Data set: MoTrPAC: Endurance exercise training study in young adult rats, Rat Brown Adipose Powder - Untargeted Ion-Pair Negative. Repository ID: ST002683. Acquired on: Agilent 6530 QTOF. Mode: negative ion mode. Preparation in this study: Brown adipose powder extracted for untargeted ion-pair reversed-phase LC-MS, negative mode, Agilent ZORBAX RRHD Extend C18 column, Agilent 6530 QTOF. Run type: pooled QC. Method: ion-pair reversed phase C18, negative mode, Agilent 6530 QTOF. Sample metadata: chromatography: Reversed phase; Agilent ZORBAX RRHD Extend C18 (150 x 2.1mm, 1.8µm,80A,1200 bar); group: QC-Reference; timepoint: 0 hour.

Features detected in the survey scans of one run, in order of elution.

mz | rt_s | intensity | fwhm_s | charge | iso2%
623.036 | 763 | 2.1e3 | 11 | 1 | -
319.003 | 763 | 1.9e3 | 7 | - | -
695.034 | 764 | 2.2e3 | 9 | - | -
532.021 | 764 | 2.1e3 | 8 | - | -
269.000 | 764 | 1.9e3 | 16 | - | -
495.028 | 765 | 3.5e3 | 31 | - | -
481.025 | 765 | 3.1e3 | 14 | - | -
433.011 | 765 | 2.9e3 | 13 | - | -
529.025 | 765 | 2.9e3 | 21 | - | -
431.014 | 765 | 2.1e3 | 9 | - | -
616.291 | 765 | 2.1e3 | 7 | - | -
286.995 | 765 | 1.9e3 | 26 | - | -
329.191 | 766 | 5.3e3 | 5 | - | -
392.187 | 766 | 3.6e3 | 6 | - | -
497.027 | 766 | 3.5e3 | 20 | - | -
330.194 | 766 | 2.9e3 | 7 | - | -
511.020 | 766 | 2.9e3 | 16 | - | -
473.016 | 766 | 2.6e3 | 15 | - | -
555.030 | 766 | 2.5e3 | 9 | 1 | -
631.022 | 766 | 2.2e3 | 18 | - | -
635.033 | 766 | 2.1e3 | 20 | - | -
307.000 | 766 | 2.0e3 | 34 | - | -
393.189 | 766 | 1.9e3 | 5 | - | -
527.032 | 767 | 3.4e3 | 33 | - | -
545.026 | 767 | 3.4e3 | 25 | - | -
419.020 | 767 | 2.2e3 | 12 | - | -
671.040 | 767 | 2.1e3 | 11 | - | -
711.034 | 767 | 2.0e3 | 18 | - | -
485.024 | 768 | 2.8e3 | 11 | - | -
477.018 | 768 | 2.6e3 | 7 | - | -
387.024 | 768 | 2.2e3 | 8 | - | -
621.033 | 768 | 2.2e3 | 16 | - | -
655.042 | 768 | 2.0e3 | 15 | - | -
709.034 | 768 | 1.9e3 | 5 | - | -
405.016 | 769 | 3.4e3 | 43 | - | -
461.021 | 769 | 2.7e3 | 22 | - | -
381.012 | 769 | 2.5e3 | 28 | - | -
330.999 | 769 | 2.1e3 | 18 | - | -
559.036 | 770 | 4.3e3 | 28 | - | -
505.025 | 770 | 3.3e3 | 10 | - | -
453.019 | 770 | 2.9e3 | 10 | - | -
431.288 | 770 | 2.2e3 | 9 | - | -
377.007 | 770 | 2.0e3 | 10 | - | -
391.004 | 771 | 3.1e3 | 48 | - | -
555.033 | 771 | 3.0e3 | 6 | - | -
589.029 | 771 | 2.8e3 | 9 | - | -
425.339 | 771 | 2.4e3 | 9 | - | -
403.009 | 771 | 2.3e3 | 13 | - | -
326.992 | 771 | 2.2e3 | 12 | - | -
864.182 | 771 | 2.0e3 | 6 | - | -
515.031 | 772 | 3.4e3 | 10 | - | -
483.029 | 772 | 2.9e3 | 8 | - | -
673.045 | 772 | 2.6e3 | 9 | - | -
653.038 | 772 | 2.4e3 | 17 | - | -
417.019 | 773 | 3.0e3 | 8 | - | -
475.016 | 773 | 2.9e3 | 9 | - | -
435.011 | 773 | 2.8e3 | 40 | - | -
429.018 | 773 | 2.4e3 | 16 | - | -
521.029 | 774 | 2.7e3 | 24 | - | -
421.014 | 774 | 2.4e3 | 24 | - | -
359.000 | 774 | 2.4e3 | 7 | - | -
459.020 | 774 | 2.4e3 | 29 | - | -
429.014 | 774 | 2.2e3 | 10 | - | -
431.021 | 774 | 2.2e3 | 6 | - | -
393.005 | 774 | 2.0e3 | 14 | - | -
413.018 | 774 | 1.9e3 | 20 | - | -
491.022 | 775 | 2.9e3 | 22 | - | -
439.013 | 775 | 2.3e3 | 11 | - | -
707.040 | 775 | 2.3e3 | 10 | - | -
427.014 | 775 | 2.2e3 | 13 | - | -
515.024 | 776 | 3.9e3 | 15 | - | -
543.033 | 776 | 3.5e3 | 20 | - | -
493.024 | 776 | 3.1e3 | 9 | - | -
675.030 | 776 | 3.0e3 | 15 | - | -
689.032 | 776 | 3.0e3 | 16 | - | -
369.000 | 776 | 2.8e3 | 17 | - | -
447.023 | 776 | 2.7e3 | 29 | - | -
400.246 | 776 | 2.2e3 | 7 | - | -
399.010 | 776 | 2.1e3 | 20 | - | -
319.000 | 776 | 2.1e3 | 24 | - | -
656.057 | 776 | 1.9e3 | 15 | - | -
341.002 | 776 | 1.9e3 | 18 | - | -
437.020 | 777 | 3.7e3 | 36 | - | -
449.020 | 777 | 3.6e3 | 32 | - | -
423.011 | 777 | 3.5e3 | 52 | - | -
529.031 | 777 | 3.2e3 | 21 | - | -
525.028 | 777 | 3.1e3 | 39 | - | -
507.030 | 778 | 3.0e3 | 5 | - | -
745.042 | 778 | 2.9e3 | 8 | - | -
485.016 | 778 | 2.9e3 | 17 | - | -
451.023 | 778 | 2.8e3 | 9 | - | -
479.022 | 778 | 2.8e3 | 24 | - | -
461.014 | 778 | 2.7e3 | 28 | - | -
363.007 | 778 | 2.4e3 | 31 | - | -
345.002 | 778 | 1.9e3 | 6 | - | -
487.018 | 779 | 5.1e3 | 50 | - | -
443.020 | 779 | 2.4e3 | 22 | - | -
566.035 | 779 | 2.0e3 | 20 | - | -
454.049 | 779 | 1.9e3 | 7 | - | -
558.328 | 780 | 6.0e3 | 6 | 1 | -
